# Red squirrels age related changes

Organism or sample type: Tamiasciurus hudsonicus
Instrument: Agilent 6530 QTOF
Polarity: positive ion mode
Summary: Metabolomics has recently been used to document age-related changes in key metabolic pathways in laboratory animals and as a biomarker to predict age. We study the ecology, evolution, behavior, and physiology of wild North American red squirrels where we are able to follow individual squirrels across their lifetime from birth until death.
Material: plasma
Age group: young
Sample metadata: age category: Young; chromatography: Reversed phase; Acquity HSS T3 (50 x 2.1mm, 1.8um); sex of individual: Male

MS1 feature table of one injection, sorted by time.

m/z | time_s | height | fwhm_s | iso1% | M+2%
177.089 | 799 | 5.6e3 | 5 | - | -
155.107 | 800 | 4.5e3 | 5 | - | -
97.969 | 801 | 6.1e3 | 114 | - | -
253.143 | 801 | 4.3e3 | 7 | 18 | -
288.128 | 802 | 4.0e3 | 4 | - | -
221.118 | 805 | 3.9e3 | 10 | - | -
143.960 | 810 | 5.1e3 | 81 | - | -
605.665 | 810 | 3.5e3 | 5 | 97 | -
107.029 | 810 | 3.4e3 | 245 | - | -
227.126 | 810 | 5.6e3 | 6 | 15 | -
251.127 | 812 | 1.1e4 | 6 | - | -
295.154 | 813 | 1.6e4 | 5 | 18 | -
400.270 | 813 | 6.9e3 | 5 | 27 | 8
237.149 | 813 | 4.5e3 | 3 | 19 | -
389.229 | 814 | 4.3e3 | 6 | 35 | -
367.209 | 814 | 3.5e3 | 6 | 25 | -
255.158 | 815 | 3.2e3 | 11 | - | -
231.159 | 816 | 7.9e3 | 5 | 15 | -
149.132 | 816 | 7.5e3 | 5 | 14 | -
297.169 | 816 | 7.3e3 | 9 | 17 | -
383.185 | 816 | 6.8e3 | 9 | 26 | -
213.149 | 816 | 5.1e3 | 5 | - | -
195.139 | 816 | 9.2e3 | 5 | 16 | -
207.136 | 819 | 3.3e3 | 5 | - | -
290.181 | 820 | 3.4e3 | 6 | - | -
303.232 | 821 | 1.1e4 | 5 | 23 | -
532.312 | 821 | 5.1e3 | 6 | - | -
165.126 | 821 | 3.7e3 | 5 | - | -
537.268 | 822 | 1.5e4 | 6 | 30 | 9
223.131 | 822 | 1.4e4 | 5 | 23 | -
236.072 | 822 | 1.1e4 | 5 | - | -
214.090 | 822 | 8.9e3 | 5 | - | -
183.138 | 823 | 5.7e3 | 7 | - | -
147.081 | 823 | 4.9e3 | 6 | - | -
179.108 | 823 | 4.0e3 | 5 | - | -
383.172 | 823 | 9.0e3 | 4 | 25 | -
246.022 | 824 | 1.7e4 | 6 | 16 | -
230.049 | 824 | 1.6e4 | 5 | 14 | -
151.076 | 824 | 1.5e4 | 6 | 12 | -
235.029 | 824 | 6.5e3 | 7 | - | -
253.068 | 824 | 4.3e3 | 6 | - | -
356.243 | 824 | 4.0e3 | 5 | - | -
535.251 | 824 | 3.5e3 | 5 | 33 | -
133.065 | 824 | 1.9e4 | 6 | - | -
277.041 | 824 | 1.1e4 | 6 | 23 | -
339.092 | 824 | 9.3e3 | 4 | 23 | -
380.118 | 824 | 8.4e3 | 4 | 29 | 7
287.050 | 824 | 6.2e3 | 6 | - | -
189.023 | 824 | 5.2e3 | 6 | 17 | -
357.129 | 824 | 5.0e3 | 5 | - | -
396.090 | 824 | 4.9e3 | 4 | 28 | -
289.052 | 824 | 3.7e3 | 6 | 29 | 64
355.064 | 824 | 3.4e3 | 4 | 25 | -
489.163 | 824 | 3.2e3 | 4 | - | -
165.091 | 824 | 3.2e3 | 3 | - | -
97.989 | 825 | 8.8e3 | 4 | - | -
190.563 | 825 | 7.3e3 | 4 | - | -
136.043 | 825 | 6.0e3 | 6 | - | -
139.019 | 825 | 5.5e3 | 6 | - | -
276.057 | 825 | 4.6e3 | 6 | - | -
281.140 | 825 | 4.4e3 | 4 | - | -
127.111 | 825 | 3.7e3 | 6 | - | -
187.133 | 825 | 1.5e4 | 6 | 14 | -
295.154 | 825 | 1.0e4 | 8 | 24 | -
169.122 | 825 | 5.2e3 | 6 | 15 | -
231.159 | 826 | 3.3e3 | 6 | - | -
253.142 | 826 | 2.0e4 | 6 | 16 | -
213.149 | 826 | 5.1e3 | 7 | - | -
211.131 | 826 | 4.3e3 | 9 | - | -
180.103 | 826 | 3.7e3 | 5 | - | -
197.116 | 827 | 6.1e3 | 7 | - | -
411.200 | 829 | 1.5e4 | 9 | 22 | 11
177.163 | 829 | 6.6e3 | 6 | 19 | -
195.173 | 829 | 4.3e3 | 6 | 22 | -
251.129 | 831 | 4.2e3 | 8 | - | -
403.233 | 831 | 3.6e3 | 6 | - | -
443.226 | 831 | 3.9e3 | 12 | - | -
517.241 | 833 | 5.7e3 | 5 | 26 | 21
459.239 | 833 | 4.3e3 | 5 | 34 | 22
377.199 | 833 | 3.5e3 | 11 | - | -
283.205 | 833 | 6.0e3 | 6 | - | -
379.213 | 834 | 4.2e3 | 5 | 23 | -
409.185 | 835 | 1.5e4 | 6 | 23 | -
193.158 | 835 | 8.3e3 | 5 | - | -
203.127 | 835 | 4.6e3 | 6 | - | -
175.148 | 835 | 3.7e3 | 6 | - | -
225.111 | 836 | 2.0e4 | 5 | - | -
185.117 | 836 | 9.7e3 | 5 | - | -
143.960 | 836 | 5.8e3 | 13 | - | -
443.234 | 840 | 3.4e3 | 4 | - | -
495.258 | 841 | 4.8e3 | 13 | - | -
479.264 | 841 | 1.3e4 | 6 | 29 | 8
537.268 | 841 | 1.2e4 | 5 | 34 | 9
285.220 | 841 | 3.5e3 | 4 | 32 | -
461.254 | 842 | 5.8e3 | 6 | 30 | -
251.127 | 842 | 1.1e4 | 6 | 17 | -
725.427 | 842 | 8.7e3 | 5 | 46 | 23
504.169 | 842 | 4.7e3 | 6 | - | -
447.170 | 843 | 5.4e3 | 6 | 29 | -
488.197 | 843 | 4.5e3 | 6 | 31 | -
